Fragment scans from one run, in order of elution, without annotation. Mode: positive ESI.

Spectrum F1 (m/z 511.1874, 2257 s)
{"data": [[223.052, 12], [224.027, 10], [279.120, 6], [280.120, 8], [398.118, 5], [453.297, 20], [454.204, 100], [455.130, 43]]}

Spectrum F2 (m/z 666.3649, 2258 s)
{"data": [[271.205, 4], [279.114, 4], [335.177, 9], [509.184, 25], [565.247, 18], [621.309, 100]]}

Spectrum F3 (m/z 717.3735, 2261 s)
{"data": [[184.086, 19], [217.177, 20], [335.283, 6], [344.269, 7], [393.385, 9], [452.389, 12], [475.483, 9], [482.358, 12], [516.693, 7], [522.396, 12], [545.641, 8], [559.445, 7], [575.629, 8], [576.742, 9], [586.901, 8], [619.700, 8], [621.383, 14], [629.831, 8], [630.894, 11], [633.033, 10], [635.493, 7], [639.803, 7], [643.590, 13], [644.604, 9], [657.776, 16], [658.729, 13], [659.415, 21], [664.706, 8], [669.432, 15], [673.539, 7], [681.566, 11], [682.672, 10], [698.956, 29], [699.629, 100], [700.653, 47], [701.609, 7]]}

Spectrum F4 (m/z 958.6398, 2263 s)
{"data": [[213.164, 5], [215.142, 7], [223.052, 16], [271.205, 15], [279.114, 23], [335.176, 19], [338.343, 4], [433.156, 10], [453.122, 25], [509.184, 100], [565.247, 20], [621.309, 94]]}

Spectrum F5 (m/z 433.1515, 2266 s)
{"data": [[215.095, 10], [223.036, 9], [244.989, 15], [279.082, 27], [321.013, 30], [377.147, 100], [415.322, 4]]}

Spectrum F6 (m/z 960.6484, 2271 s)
{"data": [[340.373, 5], [621.425, 40], [622.401, 100], [623.378, 89]]}

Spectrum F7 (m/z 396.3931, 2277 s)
{"data": [[159.080, 13], [175.016, 5], [205.041, 6], [223.052, 100], [239.047, 5], [241.062, 26], [284.331, 6]]}

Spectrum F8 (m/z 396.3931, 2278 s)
{"data": [[159.005, 8], [222.987, 100], [238.919, 6], [241.041, 11], [311.889, 6], [336.300, 9], [338.268, 7], [339.168, 4], [351.395, 5], [368.384, 8], [378.340, 61], [379.321, 24]]}

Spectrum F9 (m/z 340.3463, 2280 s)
{"data": [[303.342, 4], [304.350, 8], [305.351, 50], [322.387, 15], [323.362, 100]]}

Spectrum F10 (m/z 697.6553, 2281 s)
{"data": [[218.013, 4], [323.361, 8], [360.211, 7], [391.313, 5], [471.451, 5], [512.542, 7], [565.680, 4], [574.731, 4], [577.560, 9], [578.819, 7], [599.559, 100], [600.682, 38], [610.453, 4], [612.120, 6], [613.361, 11], [622.461, 6], [623.581, 5], [637.398, 10], [638.590, 18], [640.615, 6], [641.376, 10], [653.462, 6], [655.313, 45], [656.444, 13], [658.530, 4], [662.373, 5], [679.498, 18], [680.479, 37], [689.492, 5]]}

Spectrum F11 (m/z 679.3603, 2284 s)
{"data": [[183.168, 14], [184.034, 9], [185.050, 10], [267.245, 11], [338.663, 20], [400.438, 9], [405.198, 8], [411.330, 9], [426.418, 13], [427.439, 9], [465.463, 10], [495.381, 11], [516.415, 10], [519.508, 13], [521.433, 20], [533.426, 23], [539.255, 12], [547.764, 11], [581.604, 9], [594.293, 26], [595.084, 29], [607.534, 26], [616.705, 19], [618.880, 18], [619.710, 28], [621.629, 10], [623.033, 58], [623.752, 9], [635.417, 22], [643.401, 11], [644.628, 39], [647.830, 9], [655.245, 9], [661.653, 100], [662.591, 54], [670.216, 15]]}

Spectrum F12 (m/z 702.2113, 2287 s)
{"data": [[207.063, 4], [223.038, 17], [281.169, 7], [297.165, 10], [315.100, 6], [355.160, 30], [371.119, 46], [429.160, 50], [445.164, 100], [484.192, 5], [503.394, 6], [519.299, 7], [617.489, 6], [641.783, 6], [642.602, 5], [643.976, 6], [646.378, 5], [651.209, 7], [665.647, 11], [667.226, 63], [683.395, 8], [684.681, 23], [685.732, 16]]}

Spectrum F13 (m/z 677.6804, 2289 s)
{"data": [[338.404, 60], [339.408, 100], [340.398, 56], [659.675, 6]]}

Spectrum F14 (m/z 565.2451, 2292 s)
{"data": [[241.239, 4], [271.214, 9], [279.080, 6], [335.153, 17], [371.058, 6], [453.125, 6], [509.229, 100], [547.459, 14], [548.422, 4]]}

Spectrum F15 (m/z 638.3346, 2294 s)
{"data": [[433.284, 6], [513.504, 5], [579.512, 8], [581.535, 7], [582.391, 23], [583.309, 100], [595.293, 5], [596.099, 4], [620.826, 6], [621.748, 28], [622.452, 19], [630.655, 6]]}

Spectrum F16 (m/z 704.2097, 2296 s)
{"data": [[184.056, 9], [223.101, 13], [225.035, 8], [282.992, 8], [297.105, 14], [298.105, 9], [299.098, 11], [355.173, 12], [356.012, 10], [357.118, 11], [371.096, 32], [372.086, 10], [373.187, 18], [429.096, 26], [430.097, 11], [431.187, 40], [445.193, 22], [446.252, 29], [447.140, 100], [464.849, 11], [521.297, 20], [552.906, 7], [606.717, 8], [644.540, 15], [645.673, 7], [648.200, 22], [653.187, 13], [658.452, 7], [660.627, 12], [667.598, 8], [668.632, 26], [669.270, 86], [685.769, 52], [686.578, 50], [687.509, 11], [695.272, 11]]}

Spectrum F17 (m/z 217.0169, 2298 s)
{"data": [[111.095, 7], [114.996, 8], [128.985, 10], [149.043, 5], [155.034, 24], [157.020, 100], [158.029, 9], [161.094, 4], [173.010, 55], [173.982, 5], [175.105, 20], [175.957, 32], [189.115, 8], [199.003, 63]]}

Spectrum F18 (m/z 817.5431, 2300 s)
{"data": [[219.094, 9], [576.257, 84], [631.650, 12], [632.357, 100], [688.316, 17]]}

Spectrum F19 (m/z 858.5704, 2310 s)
{"data": [[349.336, 10], [439.297, 8], [443.248, 9], [503.231, 14], [535.356, 12], [575.300, 8], [623.038, 9], [634.508, 12], [651.674, 17], [654.661, 11], [657.012, 9], [659.858, 15], [673.638, 100], [694.199, 9], [704.295, 9], [759.628, 11], [760.909, 8], [770.513, 17], [771.576, 67], [772.774, 25], [773.631, 9], [796.036, 9], [799.169, 14], [800.417, 16], [801.607, 7], [802.638, 19], [805.415, 11], [815.806, 20], [816.471, 10], [822.731, 14], [827.044, 12], [828.360, 14], [834.671, 9], [840.760, 80], [841.686, 41], [850.074, 28]]}

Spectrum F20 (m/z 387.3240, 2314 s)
{"data": [[173.066, 9], [201.084, 100], [202.045, 4], [219.076, 6], [369.417, 14], [370.391, 9]]}

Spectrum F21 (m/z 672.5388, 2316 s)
{"data": [[363.335, 6], [475.427, 56], [476.428, 7], [500.560, 5], [501.427, 11], [518.431, 5], [560.400, 100], [561.457, 10], [574.575, 4], [612.473, 19], [613.558, 15], [617.394, 26], [637.718, 4], [654.409, 12], [655.552, 16]]}

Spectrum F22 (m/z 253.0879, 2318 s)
{"data": [[108.926, 44], [116.968, 25], [126.937, 12], [132.963, 28], [138.127, 30], [150.956, 10], [150.975, 8], [168.984, 100], [178.159, 14], [179.143, 9], [190.959, 8], [193.002, 15], [193.120, 8], [195.037, 23], [196.169, 96], [211.031, 12], [229.923, 22], [235.148, 8], [235.166, 14], [235.219, 16], [236.201, 23], [239.919, 10], [241.757, 8]]}

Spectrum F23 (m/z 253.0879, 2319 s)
{"data": [[123.035, 5], [136.910, 9], [151.085, 4], [169.048, 11], [179.099, 9], [189.127, 4], [193.042, 50], [194.932, 66], [196.212, 33], [197.141, 6], [207.136, 14], [210.906, 61], [217.198, 11], [225.142, 12], [235.142, 100], [236.268, 14]]}

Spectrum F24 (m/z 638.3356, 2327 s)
{"data": [[393.087, 8], [394.087, 7], [470.121, 5], [525.178, 8], [526.181, 29], [581.242, 17], [582.245, 100]]}

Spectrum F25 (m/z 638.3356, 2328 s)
{"data": [[526.259, 5], [581.289, 15], [582.352, 100], [621.354, 16]]}

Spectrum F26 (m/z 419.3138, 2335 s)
{"data": [[71.035, 10], [85.013, 26], [113.025, 5], [127.016, 79], [141.024, 6], [148.930, 11], [261.094, 10], [275.075, 100], [289.135, 9], [293.159, 39]]}

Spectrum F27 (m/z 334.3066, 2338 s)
{"data": [[123.088, 25], [151.192, 7], [159.117, 5], [162.167, 5], [176.115, 5], [178.142, 6], [180.173, 6], [191.156, 8], [204.184, 6], [206.252, 5], [208.199, 5], [215.229, 4], [216.132, 12], [246.194, 4], [249.922, 5], [259.144, 7], [264.222, 6], [270.995, 17], [276.258, 6], [289.280, 11], [292.220, 6], [298.263, 22], [306.126, 8], [316.324, 100], [317.363, 26]]}

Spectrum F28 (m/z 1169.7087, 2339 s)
{"data": [[444.392, 10], [505.337, 23], [533.446, 8], [573.574, 11], [585.395, 17], [683.283, 22], [693.621, 21], [724.542, 32], [815.770, 24], [816.523, 18], [833.600, 25], [885.675, 32], [886.333, 45], [887.750, 15], [905.150, 8], [932.855, 47], [944.949, 26], [952.327, 11], [989.429, 23], [992.459, 16], [1006.789, 20], [1037.520, 22], [1052.083, 36], [1066.146, 65], [1084.773, 42], [1107.691, 9], [1109.595, 22], [1110.636, 14], [1111.754, 13], [1116.023, 38], [1118.830, 41], [1125.791, 30], [1126.687, 28], [1137.971, 40], [1151.680, 100], [1152.801, 65]]}

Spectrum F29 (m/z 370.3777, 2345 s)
{"data": [[116.968, 12], [195.036, 100], [268.949, 8], [300.325, 7], [310.996, 7], [329.007, 9], [352.357, 25], [353.043, 5]]}

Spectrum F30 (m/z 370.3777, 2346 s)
{"data": [[194.960, 10], [282.234, 8], [300.362, 10], [310.274, 6], [311.188, 6], [314.282, 9], [325.358, 8], [329.116, 30], [352.328, 100], [353.314, 19], [355.014, 9]]}

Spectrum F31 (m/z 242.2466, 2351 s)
{"data": [[55.041, 6], [57.994, 4], [98.078, 6], [109.084, 8], [121.993, 5], [124.133, 5], [127.102, 6], [138.166, 9], [168.156, 9], [178.148, 12], [182.128, 39], [183.038, 31], [184.036, 29], [196.168, 19], [197.041, 16], [198.043, 15], [199.249, 24], [200.070, 17], [206.201, 27], [207.179, 24], [208.176, 4], [211.988, 10], [214.078, 11], [224.102, 100], [225.144, 93]]}

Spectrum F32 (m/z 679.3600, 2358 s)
{"data": [[184.089, 6], [185.185, 10], [312.387, 10], [353.300, 11], [373.286, 24], [399.337, 5], [401.084, 8], [408.846, 5], [437.395, 6], [441.318, 7], [445.372, 5], [452.484, 7], [463.743, 11], [521.657, 7], [551.673, 6], [574.555, 6], [577.588, 8], [582.455, 6], [585.760, 5], [594.069, 16], [595.037, 12], [597.312, 10], [600.462, 8], [603.771, 9], [617.479, 11], [618.456, 11], [619.570, 26], [621.743, 18], [623.402, 16], [633.820, 6], [634.474, 6], [635.992, 7], [643.589, 22], [661.464, 72], [662.472, 100], [673.052, 6]]}

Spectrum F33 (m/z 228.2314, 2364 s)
{"data": [[58.087, 5], [71.083, 6], [101.990, 6], [111.110, 5], [128.091, 83], [136.122, 5], [139.001, 6], [144.185, 7], [145.030, 7], [164.949, 5], [168.024, 18], [169.121, 6], [170.136, 12], [172.798, 4], [182.031, 9], [184.048, 9], [185.160, 5], [187.137, 5], [192.164, 13], [193.192, 25], [194.068, 7], [200.113, 15], [201.017, 4], [210.125, 100], [211.160, 79]]}

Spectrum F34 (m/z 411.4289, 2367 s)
{"data": [[100.124, 8], [205.206, 5], [209.130, 4], [216.993, 76], [235.227, 4], [237.133, 4], [253.306, 5], [299.320, 7], [323.282, 14], [326.216, 5], [327.111, 4], [333.236, 5], [349.321, 5], [351.229, 24], [353.327, 5], [354.260, 7], [355.394, 7], [369.393, 10], [376.333, 5], [393.366, 100], [394.433, 36], [395.414, 6], [403.389, 6]]}

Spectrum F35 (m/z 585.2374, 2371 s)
{"data": [[211.152, 28], [340.006, 21], [566.433, 5], [568.156, 100]]}

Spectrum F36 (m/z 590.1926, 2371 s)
{"data": [[133.086, 11], [189.211, 6], [291.229, 10], [297.168, 5], [376.243, 7], [590.195, 100]]}

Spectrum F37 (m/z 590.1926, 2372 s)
{"data": [[417.360, 4], [427.727, 6], [447.404, 4], [505.008, 6], [527.270, 5], [529.788, 9], [530.553, 7], [531.517, 5], [532.504, 7], [546.683, 6], [553.698, 5], [554.656, 6], [555.436, 5], [571.601, 29], [572.514, 51], [573.438, 100]]}

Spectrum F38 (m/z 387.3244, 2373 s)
{"data": [[173.118, 10], [201.110, 100], [202.052, 5], [219.099, 8], [331.236, 5], [369.324, 19]]}

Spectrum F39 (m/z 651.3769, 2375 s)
{"data": [[184.073, 13], [483.190, 8], [539.255, 94], [595.317, 100], [651.379, 36]]}

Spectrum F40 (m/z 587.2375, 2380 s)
{"data": [[211.230, 17], [212.232, 5], [341.972, 11], [447.498, 5], [474.415, 7], [475.563, 4], [568.864, 10], [570.097, 100]]}

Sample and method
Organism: Homo sapiens
Instrument: LTQ Orbitrap Velos
Sample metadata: method: lipidomics, positive mode; material: Calu-3 2B4 cells; treatment: icMERS-CoV infection; time: 7 hours
Study: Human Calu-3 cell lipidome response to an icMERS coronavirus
